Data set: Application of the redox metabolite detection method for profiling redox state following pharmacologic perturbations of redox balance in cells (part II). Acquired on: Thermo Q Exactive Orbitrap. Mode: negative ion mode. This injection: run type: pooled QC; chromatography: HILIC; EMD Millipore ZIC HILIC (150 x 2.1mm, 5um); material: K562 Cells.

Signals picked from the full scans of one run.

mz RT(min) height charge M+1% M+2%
103.999 8.58 1.8e5 - - -
328.169 8.58 1.7e5 - - -
335.018 8.58 1.7e5 - - -
175.014 8.58 1.7e5 - - -
239.077 8.58 1.6e5 - - -
223.997 8.58 1.4e5 - - -
403.094 8.58 1.2e5 - - -
270.799 8.58 1.1e5 - - -
320.983 8.58 1.0e5 - - -
300.040 8.58 1.0e5 - - -
593.942 8.58 9.9e4 - - -
422.004 8.58 9.7e4 - - -
358.126 8.58 8.9e4 - - -
227.951 8.58 8.7e4 - - -
238.127 8.58 8.0e4 - - -
578.950 8.60 8.0e4 - - -
214.949 8.62 1.7e5 - - -
378.086 8.62 1.4e5 1 7 -
164.836 8.62 1.3e5 - - -
134.866 8.62 1.1e5 - - -
275.013 8.62 9.0e4 - - -
405.029 8.62 9.0e4 - - -
247.995 8.62 8.2e4 - - -
265.148 8.62 6.2e4 - - -
447.078 8.62 6.0e4 - - -
366.110 8.65 8.7e5 - - -
197.808 8.65 7.6e5 - - -
350.032 8.65 1.7e5 1 6 78
170.997 8.65 1.5e5 - - -
261.062 8.65 1.4e5 - - -
547.169 8.65 1.3e5 1 34 -
327.058 8.65 1.2e5 - - -
427.128 8.65 1.1e5 - - -
369.122 8.65 9.9e4 - - -
310.078 8.65 9.9e4 - - -
347.076 8.65 9.6e4 - - -
413.040 8.65 7.1e4 - - -
245.114 8.65 7.0e4 - - -
407.990 8.65 6.4e4 - - -
343.090 8.65 6.2e4 - - -
